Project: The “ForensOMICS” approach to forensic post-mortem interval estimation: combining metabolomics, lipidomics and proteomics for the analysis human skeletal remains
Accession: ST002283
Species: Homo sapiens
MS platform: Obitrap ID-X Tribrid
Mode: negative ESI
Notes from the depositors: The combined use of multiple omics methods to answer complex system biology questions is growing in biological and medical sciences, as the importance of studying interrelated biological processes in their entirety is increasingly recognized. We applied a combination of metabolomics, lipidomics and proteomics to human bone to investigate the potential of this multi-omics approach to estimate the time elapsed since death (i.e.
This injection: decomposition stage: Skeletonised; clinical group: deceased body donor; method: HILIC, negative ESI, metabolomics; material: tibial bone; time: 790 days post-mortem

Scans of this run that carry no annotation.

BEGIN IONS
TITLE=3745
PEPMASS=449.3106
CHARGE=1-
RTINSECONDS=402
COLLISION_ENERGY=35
82.0704 100
261.0243 82
85.8790 78
69.9092 77
92.0250 71
END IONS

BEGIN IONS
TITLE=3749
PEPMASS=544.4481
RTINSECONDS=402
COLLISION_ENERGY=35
498.3064 100
480.2961 82
391.2338 13
184.0421 13
375.2361 9
462.2851 9
510.6176 8
191.1561 6
248.0228 6
349.1063 6
171.8185 6
END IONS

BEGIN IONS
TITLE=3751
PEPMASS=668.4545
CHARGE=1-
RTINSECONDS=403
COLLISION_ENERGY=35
158.9747 100
100.9330 86
115.9201 43
256.3194 10
311.1258 10
553.7590 9
336.1584 9
359.0694 9
524.9209 8
112.9851 7
97.0739 7
END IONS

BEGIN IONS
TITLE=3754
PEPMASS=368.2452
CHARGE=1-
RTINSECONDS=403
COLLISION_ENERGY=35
324.0919 100
224.0761 53
296.0962 31
289.1925 22
308.0766 21
159.8218 18
END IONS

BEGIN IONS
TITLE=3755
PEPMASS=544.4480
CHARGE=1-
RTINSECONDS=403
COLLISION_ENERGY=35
500.3077 100
524.1390 91
102.9049 82
248.9085 82
360.1810 77
374.9448 76
312.1028 75
END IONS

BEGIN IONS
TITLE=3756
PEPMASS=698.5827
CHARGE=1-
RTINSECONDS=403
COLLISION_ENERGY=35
462.3831 100
685.0251 100
512.8807 91
129.0324 79
298.9064 77
END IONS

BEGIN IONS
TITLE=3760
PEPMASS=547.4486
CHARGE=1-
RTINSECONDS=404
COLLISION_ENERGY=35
173.4089 100
379.3105 16
407.5478 16
125.7008 13
END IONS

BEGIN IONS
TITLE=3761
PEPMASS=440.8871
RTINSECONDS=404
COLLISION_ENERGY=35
174.9551 100
304.9127 91
146.9604 32
174.1274 13
123.9239 13
244.0923 12
167.9635 12
69.8962 12
68.0508 11
151.0728 10
END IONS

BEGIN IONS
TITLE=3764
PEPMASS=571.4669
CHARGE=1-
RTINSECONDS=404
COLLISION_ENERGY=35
298.9078 100
545.7839 98
93.1007 90
254.9223 86
137.8246 86
195.8381 83
272.1066 80
79.9518 78
END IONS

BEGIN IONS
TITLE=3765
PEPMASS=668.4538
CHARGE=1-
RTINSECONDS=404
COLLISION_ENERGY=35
100.9330 100
158.9747 94
115.9200 59
101.9331 57
160.9728 39
159.9745 35
296.9326 31
184.0469 31
437.7043 29
146.0435 26
122.1302 26
END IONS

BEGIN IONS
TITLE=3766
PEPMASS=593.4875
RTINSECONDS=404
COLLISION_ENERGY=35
84.0086 100
508.4709 55
109.0352 36
163.9317 35
580.0934 34
94.9461 33
81.9650 29
END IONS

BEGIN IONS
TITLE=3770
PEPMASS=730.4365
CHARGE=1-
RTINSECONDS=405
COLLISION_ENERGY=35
686.4330 100
554.3342 50
596.3810 47
464.2866 37
586.1191 23
553.3384 19
343.3851 19
119.9017 17
141.8922 17
201.8030 17
191.8189 16
120.0820 14
98.9867 11
END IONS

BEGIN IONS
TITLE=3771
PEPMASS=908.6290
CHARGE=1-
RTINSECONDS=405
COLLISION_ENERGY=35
862.6215 100
763.7750 15
793.9291 14
517.8654 13
719.2905 12
309.1763 12
697.4596 12
204.1996 11
142.8760 10
144.8605 10
124.9034 9
142.1470 8
END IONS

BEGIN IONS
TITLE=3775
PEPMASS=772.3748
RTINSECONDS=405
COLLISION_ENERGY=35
594.3813 100
726.4780 65
462.2850 59
158.9748 31
100.9330 25
498.1071 13
527.3123 11
203.9458 11
264.8001 10
392.7610 10
211.2600 10
311.9798 9
155.0224 9
112.8697 8
115.9199 8
122.0130 7
151.8863 7
149.9139 7
107.0439 7
105.0427 6
96.8892 6
91.0688 5
END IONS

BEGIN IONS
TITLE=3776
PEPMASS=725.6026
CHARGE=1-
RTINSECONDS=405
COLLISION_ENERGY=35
331.3490 100
349.7156 100
194.1644 98
695.5093 94
240.9583 93
569.2500 91
401.9096 91
151.8199 88
240.8655 87
639.9649 87
350.9320 86
197.8285 83
572.2452 80
531.3712 80
303.3522 80
114.0919 78
121.8998 76
END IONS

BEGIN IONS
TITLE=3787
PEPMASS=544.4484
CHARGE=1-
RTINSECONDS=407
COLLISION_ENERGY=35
498.3066 100
480.2956 85
544.4484 54
184.0430 9
375.2396 8
525.5339 7
542.7736 7
132.0215 6
190.9087 6
141.0596 6
487.2726 6
542.8209 6
498.1066 6
252.7429 6
313.1318 6
88.9400 6
END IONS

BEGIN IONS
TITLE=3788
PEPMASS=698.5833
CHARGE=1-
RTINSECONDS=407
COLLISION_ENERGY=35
99.9273 100
698.5880 88
246.2528 84
652.9252 75
END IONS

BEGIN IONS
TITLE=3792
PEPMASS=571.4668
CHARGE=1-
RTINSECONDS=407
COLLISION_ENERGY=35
393.2306 100
525.3287 66
407.7441 50
230.8860 48
309.0760 48
170.0130 47
261.9458 46
553.4010 45
287.9078 44
133.8626 43
196.2271 43
121.9711 43
495.8870 42
172.9354 41
155.9379 41
231.1965 40
END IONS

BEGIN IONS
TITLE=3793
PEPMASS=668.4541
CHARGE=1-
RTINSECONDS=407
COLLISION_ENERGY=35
158.9749 100
100.9331 92
115.9202 46
116.9280 3
END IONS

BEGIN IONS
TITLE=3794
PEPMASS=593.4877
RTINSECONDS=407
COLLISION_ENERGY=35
84.0086 100
508.4720 60
119.9334 27
516.2455 27
348.2000 24
585.5350 23
251.8974 21
331.9243 21
151.8324 21
135.0099 21
119.9152 20
118.0552 20
END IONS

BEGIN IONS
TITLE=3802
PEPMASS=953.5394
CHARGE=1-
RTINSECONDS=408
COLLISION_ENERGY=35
112.9848 100
797.9579 69
148.8125 65
267.1265 64
450.7258 60
204.0743 59
171.0956 54
134.9781 48
109.9474 44
126.0777 41
112.8857 38
101.0881 36
108.0612 34
END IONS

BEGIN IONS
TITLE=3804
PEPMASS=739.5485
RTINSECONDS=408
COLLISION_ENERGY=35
689.5574 100
293.1744 25
168.0422 22
675.0851 15
395.4400 14
221.1538 13
360.3317 11
335.6695 11
222.2643 11
144.1862 10
172.9057 10
113.1256 8
96.0744 6
END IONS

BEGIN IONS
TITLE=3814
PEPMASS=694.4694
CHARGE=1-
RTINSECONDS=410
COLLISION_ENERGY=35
158.9744 100
100.9329 86
115.9199 57
107.9868 9
509.4521 8
329.9936 8
675.1817 7
225.9913 7
195.1841 7
109.8440 7
END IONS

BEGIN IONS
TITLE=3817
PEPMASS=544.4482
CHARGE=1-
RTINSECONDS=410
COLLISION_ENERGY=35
498.3063 100
480.2958 57
544.4465 11
375.2380 9
184.0430 9
516.5615 7
258.7649 7
107.0604 7
258.7504 7
539.5547 7
323.4029 7
279.6968 6
292.9373 6
86.9716 6
END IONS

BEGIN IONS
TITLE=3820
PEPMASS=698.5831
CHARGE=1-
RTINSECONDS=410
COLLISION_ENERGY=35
640.4271 100
518.8193 83
299.7484 77
367.4416 75
545.5853 66
END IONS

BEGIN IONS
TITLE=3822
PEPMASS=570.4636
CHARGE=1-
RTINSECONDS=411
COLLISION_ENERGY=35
526.3354 100
164.9272 83
480.2959 72
536.9579 72
427.1991 65
198.8092 62
548.3828 57
356.7419 56
80.1017 54
END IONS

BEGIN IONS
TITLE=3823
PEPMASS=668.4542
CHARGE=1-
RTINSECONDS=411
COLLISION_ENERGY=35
158.9745 100
100.9330 84
115.9202 32
203.9688 17
304.0189 15
100.9452 15
195.8807 14
273.2421 13
263.1269 12
END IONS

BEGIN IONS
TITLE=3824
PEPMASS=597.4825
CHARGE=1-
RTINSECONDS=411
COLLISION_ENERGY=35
552.4991 100
581.7784 40
452.8879 38
110.0348 35
195.7734 33
END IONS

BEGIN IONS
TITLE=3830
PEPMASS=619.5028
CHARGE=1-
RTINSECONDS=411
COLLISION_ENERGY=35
84.0086 100
534.4876 59
483.3012 43
597.6290 40
91.9098 35
142.8725 32
245.9449 31
207.0011 30
END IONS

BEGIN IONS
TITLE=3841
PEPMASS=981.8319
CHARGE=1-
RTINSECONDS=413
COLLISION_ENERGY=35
535.4712 100
253.2159 61
281.2470 22
753.8384 14
259.2789 14
881.3860 13
851.8172 13
200.2072 11
124.0613 10
137.0361 10
129.9817 9
END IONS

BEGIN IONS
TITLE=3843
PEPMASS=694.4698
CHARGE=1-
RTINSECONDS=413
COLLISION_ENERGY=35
158.9747 100
100.9330 77
115.9200 62
END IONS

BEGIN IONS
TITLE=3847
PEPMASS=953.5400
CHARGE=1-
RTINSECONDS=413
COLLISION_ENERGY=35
830.2223 100
346.1832 97
757.9363 96
392.1168 94
940.4967 93
929.1091 92
510.1050 90
293.7298 83
150.1391 74
107.8872 52
98.1002 46
END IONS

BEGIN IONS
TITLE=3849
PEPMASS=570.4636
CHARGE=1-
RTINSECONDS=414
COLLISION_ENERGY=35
570.4641 100
392.2353 57
524.3306 55
391.2325 32
480.2948 19
442.2780 15
256.9480 14
320.8792 13
117.1005 13
165.9019 13
199.1414 12
121.9198 12
END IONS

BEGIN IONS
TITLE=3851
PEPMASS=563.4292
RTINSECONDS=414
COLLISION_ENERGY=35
563.4302 100
139.0757 48
158.9745 39
100.9331 38
183.1378 26
167.0712 25
418.0807 21
437.3600 19
449.3275 18
394.2278 18
END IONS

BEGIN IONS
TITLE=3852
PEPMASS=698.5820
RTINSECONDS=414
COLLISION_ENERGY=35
694.5972 100
297.8862 91
584.2557 86
446.7061 81
351.0762 76
108.8448 74
275.1295 66
END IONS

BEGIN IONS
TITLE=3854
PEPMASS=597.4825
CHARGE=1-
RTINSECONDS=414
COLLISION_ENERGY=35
552.4974 100
110.0841 51
364.4052 50
136.0760 48
128.0852 47
324.2774 47
501.5242 47
310.7477 44
116.9713 43
END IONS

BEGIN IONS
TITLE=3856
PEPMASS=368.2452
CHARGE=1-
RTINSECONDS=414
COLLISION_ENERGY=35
324.0917 100
296.0967 73
224.0760 56
199.0448 48
251.9986 28
209.2651 27
109.0785 24
220.0256 24
183.0491 24
61.0851 24
73.9874 24
84.0188 22
192.8154 21
264.0341 21
END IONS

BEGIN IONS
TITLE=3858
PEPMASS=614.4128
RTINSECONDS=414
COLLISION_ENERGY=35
78.9182 100
499.1568 35
226.8978 31
357.0269 28
321.1111 28
235.7394 27
383.1497 27
END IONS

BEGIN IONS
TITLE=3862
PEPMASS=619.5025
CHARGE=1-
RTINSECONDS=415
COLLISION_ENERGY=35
84.0085 100
573.4710 53
483.2964 41
367.8459 33
524.1214 30
304.6701 29
76.8777 28
END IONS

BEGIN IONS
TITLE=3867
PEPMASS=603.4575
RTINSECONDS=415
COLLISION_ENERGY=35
253.2164 100
603.4590 80
584.0734 36
490.6525 33
489.3821 33
570.8441 31
END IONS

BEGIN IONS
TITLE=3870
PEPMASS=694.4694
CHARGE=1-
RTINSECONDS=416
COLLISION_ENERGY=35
158.9745 100
100.9329 99
115.9199 71
80.9164 6
672.8843 6
648.3351 6
519.0018 5
158.8906 5
573.3494 5
165.9305 5
172.0817 5
145.8672 5
230.9017 5
114.9175 5
104.8700 4
END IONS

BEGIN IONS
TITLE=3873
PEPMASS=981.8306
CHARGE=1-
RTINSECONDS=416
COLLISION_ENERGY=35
535.4717 100
466.7244 71
573.1703 67
577.4477 65
341.3777 59
393.0457 57
195.8686 56
201.2103 54
292.3621 54
236.9217 54
301.0961 54
144.0164 53
183.1055 47
121.0496 34
106.0728 32
98.9688 26
END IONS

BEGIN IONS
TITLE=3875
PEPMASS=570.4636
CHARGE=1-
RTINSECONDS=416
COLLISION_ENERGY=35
392.2345 100
391.2325 47
570.4645 45
524.3318 34
480.2954 24
435.3695 18
562.0853 18
170.8927 18
565.0669 17
392.2601 17
154.9214 17
223.1321 17
243.9876 16
154.8559 16
158.2025 16
116.1288 15
END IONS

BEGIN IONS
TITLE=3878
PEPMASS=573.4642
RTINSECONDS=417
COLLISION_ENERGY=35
164.9263 100
527.3392 82
306.0334 79
423.5029 78
174.9556 68
387.2039 66
352.1524 64
381.3199 64
END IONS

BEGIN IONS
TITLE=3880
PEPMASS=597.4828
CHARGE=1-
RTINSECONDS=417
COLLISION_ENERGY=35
173.4050 100
133.8181 7
93.6882 7
81.6253 6
84.6890 6
377.0355 6
78.2745 6
208.3154 6
101.2419 6
98.8590 5
END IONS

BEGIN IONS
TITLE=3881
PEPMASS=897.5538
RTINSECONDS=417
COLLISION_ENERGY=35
112.9850 100
772.8004 96
863.6743 88
466.4352 88
486.4859 87
527.8815 86
552.1721 84
434.1304 80
350.2404 78
220.0749 76
143.8760 58
115.8991 53
119.1514 53
END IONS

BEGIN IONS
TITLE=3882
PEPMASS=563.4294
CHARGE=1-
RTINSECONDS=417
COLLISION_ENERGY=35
563.4302 100
100.9331 38
115.9200 33
200.9577 27
536.7218 26
139.0760 25
339.1369 23
100.1049 22
153.0653 21
152.1460 20
END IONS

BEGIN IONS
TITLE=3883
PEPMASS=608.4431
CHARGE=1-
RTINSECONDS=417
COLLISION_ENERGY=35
608.4435 100
562.4905 37
279.2318 15
280.2347 13
237.8960 12
201.1553 12
527.1813 11
81.1097 11
290.7079 11
END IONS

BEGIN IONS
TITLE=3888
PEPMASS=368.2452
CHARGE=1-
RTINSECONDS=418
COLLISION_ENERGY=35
324.0919 100
296.0966 57
224.0764 57
199.0443 38
183.0493 27
272.8112 22
221.0954 20
355.1512 19
END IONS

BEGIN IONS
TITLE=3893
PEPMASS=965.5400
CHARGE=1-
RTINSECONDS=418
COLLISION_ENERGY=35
112.9849 100
693.0461 70
287.0695 64
674.9672 63
231.8831 63
875.9155 62
235.2671 60
910.1680 59
177.9944 53
207.8590 48
123.8952 40
97.0688 32
103.9183 31
END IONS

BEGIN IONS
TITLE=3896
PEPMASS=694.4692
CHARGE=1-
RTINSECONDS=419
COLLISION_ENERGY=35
100.9329 100
158.9744 100
115.9199 55
561.5666 13
364.3977 13
610.8917 12
457.1081 12
119.8669 12
357.1281 11
117.8404 11
127.8963 11
END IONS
